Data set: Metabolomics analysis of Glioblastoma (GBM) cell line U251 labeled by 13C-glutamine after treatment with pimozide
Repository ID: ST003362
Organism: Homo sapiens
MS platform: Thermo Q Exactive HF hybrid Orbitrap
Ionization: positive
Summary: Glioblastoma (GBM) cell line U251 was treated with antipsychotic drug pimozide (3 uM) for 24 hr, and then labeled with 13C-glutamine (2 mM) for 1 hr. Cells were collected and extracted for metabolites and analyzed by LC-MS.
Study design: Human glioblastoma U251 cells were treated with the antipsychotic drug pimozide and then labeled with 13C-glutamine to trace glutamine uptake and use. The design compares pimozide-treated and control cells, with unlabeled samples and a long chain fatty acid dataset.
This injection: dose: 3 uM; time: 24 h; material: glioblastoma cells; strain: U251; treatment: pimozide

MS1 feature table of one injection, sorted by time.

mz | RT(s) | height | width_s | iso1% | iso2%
388.254 | 354 | 1.7e5 | 5 | - | -
398.237 | 354 | 1.7e5 | 1 | - | -
408.222 | 355 | 2.1e5 | 3 | - | -
87.093 | 355 | 1.7e5 | 2 | - | -
130.065 | 355 | 8.3e5 | 3 | - | -
154.084 | 355 | 5.4e5 | 2 | - | -
131.672 | 355 | 1.8e5 | 1 | - | -
246.042 | 355 | 1.7e5 | 2 | - | -
144.102 | 355 | 5.3e5 | 6 | - | -
203.081 | 355 | 2.4e5 | 1 | - | -
528.301 | 355 | 5.0e5 | 5 | - | -
176.065 | 355 | 4.0e5 | 3 | - | -
378.247 | 355 | 1.6e5 | 1 | - | -
455.266 | 355 | 2.3e5 | 6 | - | -
467.265 | 355 | 2.0e5 | 3 | - | -
462.268 | 355 | 1.8e5 | 1 | - | -
176.073 | 356 | 2.0e5 | 3 | - | -
598.341 | 356 | 1.7e5 | 5 | - | -
192.069 | 356 | 6.1e5 | 3 | - | -
586.341 | 356 | 2.3e5 | 5 | - | -
380.227 | 356 | 7.0e5 | 15 | - | -
229.103 | 356 | 2.0e5 | 4 | - | -
199.063 | 356 | 4.5e5 | 2 | - | -
494.295 | 356 | 3.0e5 | 6 | - | -
480.279 | 356 | 2.6e5 | 6 | - | -
448.253 | 356 | 2.5e5 | 3 | - | -
506.295 | 356 | 1.9e5 | 6 | - | -
478.263 | 356 | 1.8e5 | 3 | - | -
392.227 | 356 | 7.5e5 | 6 | - | -
512.306 | 356 | 4.1e5 | 6 | 30 | -
452.283 | 356 | 1.9e5 | 5 | - | -
614.334 | 356 | 1.8e5 | 2 | - | -
466.264 | 356 | 6.7e5 | 6 | - | -
394.243 | 356 | 3.9e5 | 7 | - | -
468.279 | 356 | 3.5e5 | 6 | - | -
540.301 | 356 | 3.5e5 | 5 | - | -
510.289 | 356 | 2.5e5 | 6 | 20 | -
422.237 | 356 | 1.9e5 | 5 | - | -
522.289 | 356 | 1.8e5 | 3 | - | -
529.303 | 356 | 1.8e5 | 2 | - | -
198.037 | 356 | 1.7e5 | 4 | - | -
412.252 | 356 | 1.7e5 | 3 | - | -
396.221 | 356 | 1.7e5 | 4 | - | -
776.916 | 357 | 7.9e5 | 4 | 20 | -
542.316 | 357 | 2.1e5 | 3 | - | -
348.201 | 357 | 1.9e5 | 3 | - | -
130.086 | 357 | 3.8e5 | 8 | - | -
406.242 | 357 | 3.1e5 | 7 | - | -
776.415 | 357 | 9.7e5 | 4 | 39 | -
457.138 | 357 | 3.3e5 | 3 | - | -
318.190 | 357 | 2.5e5 | 19 | - | -
462.154 | 357 | 2.1e5 | 3 | - | -
215.139 | 358 | 5.1e5 | 4 | - | -
271.115 | 359 | 2.1e5 | 5 | - | -
176.055 | 359 | 1.7e5 | 4 | - | -
150.055 | 359 | 1.3e6 | 6 | 10 | -
329.156 | 359 | 2.1e5 | 5 | - | -
345.151 | 359 | 2.3e5 | 5 | - | -
146.060 | 360 | 8.9e5 | 3 | 13 | -
144.080 | 360 | 5.0e5 | 3 | - | -
170.060 | 360 | 2.2e5 | 2 | - | -
511.263 | 360 | 1.7e5 | 2 | - | -
241.154 | 360 | 7.6e5 | 20 | - | -
69.045 | 360 | 3.5e5 | 10 | - | -
169.069 | 360 | 1.7e5 | 5 | - | -
160.075 | 360 | 2.2e5 | 3 | - | -
409.186 | 360 | 1.2e6 | 3 | 27 | -
527.258 | 360 | 2.1e5 | 2 | - | -
431.167 | 360 | 1.9e5 | 1 | - | -
159.091 | 360 | 1.2e6 | 3 | 13 | -
227.079 | 360 | 1.1e6 | 5 | 11 | -
258.108 | 360 | 8.4e5 | 3 | - | -
112.050 | 360 | 8.2e5 | 3 | - | -
249.061 | 360 | 3.9e5 | 5 | - | -
119.083 | 360 | 4.1e5 | 4 | - | -
156.042 | 360 | 1.9e5 | 2 | - | -
147.113 | 360 | 1.8e5 | 2 | - | -
140.068 | 361 | 5.8e5 | 3 | - | -
177.143 | 361 | 2.3e5 | 3 | - | -
450.269 | 361 | 4.7e5 | 7 | - | -
438.269 | 361 | 6.7e5 | 7 | - | -
420.258 | 361 | 2.5e5 | 7 | - | -
448.253 | 362 | 2.4e5 | 3 | - | -
106.189 | 362 | 1.7e5 | 1 | - | -
480.279 | 362 | 2.4e5 | 5 | - | -
510.289 | 362 | 2.6e5 | 5 | - | -
452.283 | 362 | 1.9e5 | 2 | - | -
513.306 | 362 | 1.8e5 | 4 | - | -
148.769 | 362 | 1.6e5 | 1 | - | -
422.237 | 362 | 2.2e5 | 3 | - | -
526.321 | 362 | 1.7e5 | 2 | - | -
213.068 | 363 | 1.9e5 | 2 | - | -
580.329 | 363 | 1.7e5 | 1 | - | -
300.201 | 363 | 1.7e5 | 2 | - | -
175.086 | 363 | 1.3e6 | 3 | - | -
133.099 | 363 | 9.3e5 | 1 | - | -
154.084 | 363 | 3.8e5 | 2 | - | -
87.093 | 363 | 2.0e5 | 2 | - | -
512.306 | 363 | 4.3e5 | 6 | - | -
540.301 | 363 | 4.1e5 | 4 | - | -
494.295 | 363 | 3.4e5 | 7 | - | -
220.019 | 363 | 1.8e5 | 1 | - | -
219.097 | 363 | 1.3e6 | 6 | - | -
176.065 | 363 | 4.1e5 | 2 | - | -
115.075 | 363 | 3.9e5 | 4 | - | -
350.191 | 363 | 2.8e5 | 3 | - | -
506.294 | 363 | 2.0e5 | 3 | - | -
522.289 | 363 | 1.9e5 | 2 | - | -
273.048 | 363 | 9.0e5 | 3 | - | -
528.301 | 363 | 5.2e5 | 5 | 34 | -
376.232 | 363 | 4.0e5 | 7 | - | -
436.253 | 363 | 3.4e5 | 6 | - | -
478.263 | 363 | 2.0e5 | 2 | - | -
484.274 | 363 | 1.8e5 | 3 | - | -
454.264 | 364 | 8.9e5 | 6 | - | -
257.074 | 364 | 7.8e5 | 3 | - | -
366.186 | 364 | 4.0e5 | 3 | - | -
524.306 | 364 | 3.3e5 | 6 | - | -
362.216 | 364 | 2.6e5 | 5 | - | -
602.336 | 364 | 2.1e5 | 2 | - | -
246.042 | 364 | 1.9e5 | 2 | - | -
101.071 | 364 | 9.2e5 | 17 | - | -
466.264 | 364 | 6.8e5 | 6 | - | -
468.279 | 364 | 4.0e5 | 6 | - | -
189.087 | 364 | 2.6e5 | 4 | - | -
542.315 | 364 | 2.2e5 | 5 | - | -
568.330 | 364 | 2.6e5 | 3 | - | -
408.222 | 364 | 1.9e5 | 3 | - | -
586.341 | 364 | 2.3e5 | 2 | - | -
455.265 | 365 | 2.5e5 | 6 | - | -
598.341 | 365 | 1.8e5 | 1 | - | -
241.079 | 365 | 6.6e5 | 7 | - | -
381.187 | 365 | 4.0e5 | 3 | - | -
404.227 | 365 | 2.8e5 | 6 | - | -
467.264 | 365 | 2.0e5 | 5 | - | -
257.053 | 365 | 2.0e5 | 6 | - | -
160.043 | 365 | 2.6e5 | 6 | - | -
133.099 | 366 | 2.4e5 | 1 | - | -
353.191 | 366 | 6.0e5 | 6 | 13 | -
222.097 | 366 | 1.1e6 | 4 | - | -
260.053 | 366 | 6.9e5 | 3 | - | -
451.266 | 366 | 1.7e5 | 8 | - | -
186.076 | 366 | 5.1e5 | 4 | 7 | -
465.168 | 366 | 3.1e5 | 2 | - | -
439.268 | 367 | 2.2e5 | 4 | - | -
144.065 | 367 | 1.7e5 | 4 | - | -
138.068 | 367 | 1.8e5 | 10 | - | -
403.193 | 367 | 1.7e5 | 4 | - | -
230.186 | 367 | 4.0e5 | 3 | - | -
361.125 | 367 | 1.8e5 | 5 | - | -
163.053 | 367 | 5.9e5 | 5 | - | -
243.182 | 367 | 5.2e5 | 2 | 32 | -
221.169 | 367 | 2.9e5 | 2 | 39 | -
178.053 | 367 | 3.1e5 | 4 | - | -
271.115 | 368 | 3.0e5 | 4 | - | -
285.130 | 368 | 1.9e5 | 4 | - | -
175.057 | 368 | 3.4e5 | 3 | - | -
345.151 | 368 | 2.8e5 | 4 | - | -
329.156 | 368 | 2.8e5 | 4 | - | -
135.030 | 368 | 2.8e5 | 2 | - | -
88.021 | 368 | 1.2e6 | 3 | - | -
186.112 | 368 | 6.9e5 | 4 | 10 | -
287.089 | 368 | 1.7e5 | 4 | - | -
136.022 | 368 | 3.9e5 | 4 | - | -
674.052 | 368 | 1.6e5 | 3 | - | -
224.112 | 369 | 4.3e5 | 4 | - | -
170.117 | 369 | 2.7e5 | 9 | - | -
468.225 | 370 | 1.9e5 | 3 | - | -
527.170 | 370 | 1.7e5 | 2 | - | -
456.225 | 370 | 3.4e5 | 3 | - | -
472.220 | 370 | 4.1e5 | 3 | - | -
178.086 | 370 | 3.7e5 | 7 | - | -
484.220 | 370 | 2.7e5 | 3 | 24 | -
224.128 | 370 | 8.8e5 | 11 | - | -
371.146 | 370 | 2.8e5 | 3 | - | -
83.060 | 370 | 2.5e5 | 8 | - | -
227.139 | 370 | 2.2e5 | 7 | - | -
258.108 | 370 | 1.7e5 | 3 | - | -
203.102 | 370 | 2.2e5 | 3 | - | -
102.055 | 370 | 1.0e6 | 3 | - | -
323.057 | 370 | 5.1e5 | 3 | - | -
398.183 | 370 | 2.9e5 | 3 | - | -
153.059 | 370 | 2.6e5 | 3 | - | -
286.103 | 370 | 2.0e5 | 4 | - | -
87.026 | 370 | 1.9e5 | 3 | - | -
61.011 | 370 | 3.4e5 | 3 | - | -
410.184 | 370 | 3.2e5 | 3 | - | -
381.224 | 370 | 2.0e5 | 10 | - | -
530.262 | 370 | 1.9e5 | 3 | - | -
589.171 | 370 | 1.9e5 | 2 | - | -
342.151 | 371 | 3.3e5 | 3 | - | -
324.052 | 371 | 3.3e5 | 3 | - | -
393.224 | 371 | 2.2e5 | 8 | - | -
546.257 | 371 | 1.7e5 | 3 | - | -
138.055 | 371 | 5.7e5 | 9 | 5 | -
146.165 | 371 | 4.5e5 | 24 | - | -
242.078 | 371 | 2.0e5 | 5 | - | -
215.139 | 371 | 4.0e5 | 9 | - | -
365.227 | 371 | 2.6e5 | 8 | - | -
540.303 | 371 | 4.4e5 | 3 | 62 | -
